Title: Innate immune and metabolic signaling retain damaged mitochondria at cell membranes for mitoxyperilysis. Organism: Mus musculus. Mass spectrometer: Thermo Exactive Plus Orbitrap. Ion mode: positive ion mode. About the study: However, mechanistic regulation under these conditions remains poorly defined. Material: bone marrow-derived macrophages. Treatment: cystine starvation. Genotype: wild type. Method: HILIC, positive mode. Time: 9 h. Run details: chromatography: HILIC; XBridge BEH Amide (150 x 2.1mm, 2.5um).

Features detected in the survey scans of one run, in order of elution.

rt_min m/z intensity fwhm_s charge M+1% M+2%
11.31 244.2628 5.4e5 17 - - -
11.31 623.3172 4.8e5 12 1 29 -
11.31 440.3124 3.9e5 7 - - -
11.31 645.2994 3.6e5 12 - - -
11.31 605.3069 3.2e5 17 - - -
11.31 402.3566 3.1e5 12 - - -
11.31 147.0762 2.4e5 28 - - -
11.35 510.3545 1.2e6 10 - - -
11.35 137.0456 7.2e5 31 - - -
11.35 510.3908 6.9e5 10 - - -
11.35 243.1822 4.1e5 24 2 27 -
11.35 309.2526 3.5e5 12 - - -
11.35 453.1791 2.9e5 10 - - -
11.39 194.1537 1.7e6 12 1 12 -
11.39 518.3209 7.7e5 10 - - -
11.39 643.2830 6.7e5 12 1 35 -
11.39 603.2916 6.3e5 12 - - -
11.39 230.7092 3.2e5 14 - - -
11.39 432.3097 2.5e5 12 - - -
11.39 495.3784 2.4e5 10 - - -
11.43 621.3004 1.3e6 12 1 36 -
11.43 186.2214 8.5e5 14 - - -
11.43 192.0686 7.6e5 12 - - -
11.43 240.0894 7.4e5 19 - - -
11.43 258.2784 4.8e5 22 - - -
11.43 268.2991 2.8e5 10 - - -
11.43 208.0635 2.4e5 14 - - -
11.47 284.2939 2.0e6 12 1 18 -
11.47 415.2103 9.6e5 14 - - -
11.47 298.2731 7.0e5 12 - - -
11.47 123.0551 5.8e5 10 - - -
11.47 581.3069 5.1e5 10 - - -
11.47 504.3053 4.7e5 10 - - -
11.47 270.2783 2.6e5 14 - - -
11.47 504.3478 2.5e5 10 - - -
11.47 336.5667 2.3e5 10 3 85 -
11.51 272.2940 3.7e5 10 - - -
11.51 136.0214 3.5e5 231 - - -
11.51 280.2626 2.9e5 12 - - -
11.51 268.2627 2.8e5 12 - - -
11.51 394.1960 2.8e5 14 - - -
11.55 526.3130 1.1e6 26 1 21 -
11.55 337.2726 3.0e5 14 - - -
11.59 228.2316 1.6e6 10 1 12 -
11.59 454.2917 1.3e6 10 - - -
11.59 286.2731 7.0e5 14 1 20 -
11.59 272.2575 4.5e5 12 - - -
11.59 254.2471 4.4e5 12 - - -
11.59 313.2726 2.9e5 10 - - -
11.59 180.1380 2.2e5 12 - - -
11.63 324.2634 1.1e6 12 1 17 -
11.63 169.1333 6.3e5 14 - - -
11.63 267.2059 4.9e5 12 - - -
11.67 130.0861 2.0e6 43 1 6 -
11.67 381.1868 1.2e6 14 1 16 -
11.67 137.0646 7.5e5 12 - - -
11.67 120.0806 6.1e5 54 - - -
11.67 151.0612 3.5e5 29 - - -
11.67 122.0810 3.5e5 55 - - -
11.71 601.3333 3.1e6 12 1 26 -
11.71 623.3143 1.9e6 12 1 37 -
11.71 341.3037 1.3e6 9 1 22 -
11.71 584.4270 1.1e6 9 - - -
11.71 100.1119 7.8e5 21 - - -
11.71 603.2915 7.4e5 12 - - -
11.71 182.1901 4.8e5 12 - - -
11.71 86.0962 4.4e5 17 - - -
11.71 230.2473 4.0e5 26 - - -
11.71 183.1620 3.8e5 57 - - -
11.71 646.3905 3.3e5 9 - - -
11.71 645.2969 3.0e5 12 - - -
11.71 565.3114 2.9e5 12 - - -
11.71 137.0016 2.8e5 19 - - -
11.75 621.2991 7.0e5 14 1 29 -
11.75 244.2263 5.6e5 12 - - -
11.75 273.2164 2.9e5 14 - - -
11.79 581.3070 2.3e6 12 1 32 -
11.79 403.2314 1.5e6 396 - - -
11.79 587.3539 1.4e6 12 1 32 -
11.79 60.0445 1.3e6 64 - - -
11.79 599.3176 8.1e5 12 1 31 -
11.79 263.1052 7.2e5 14 - - -
11.79 174.0547 7.0e5 21 - - -
11.79 150.0581 5.4e5 14 - - -
11.79 297.2890 3.2e5 12 - - -
11.79 316.2106 2.7e5 14 - - -
11.83 338.2789 2.0e6 12 - - -
11.83 313.1535 2.0e6 31 1 18 -
11.83 273.0833 1.9e6 19 - - -
11.83 281.2213 1.5e6 12 - - -
11.83 556.3953 1.1e6 7 - - -
11.83 183.1489 9.5e5 12 - - -
11.83 205.1542 6.1e5 12 - - -
11.83 272.0993 5.1e5 14 - - -
11.83 90.0628 4.4e5 9 - - -
11.83 362.7575 4.3e5 9 - - -
11.83 316.1855 3.2e5 19 - - -
11.83 137.0272 3.1e5 17 - - -
11.83 155.1539 2.9e5 12 - - -
11.83 346.9984 2.6e5 55 - - -
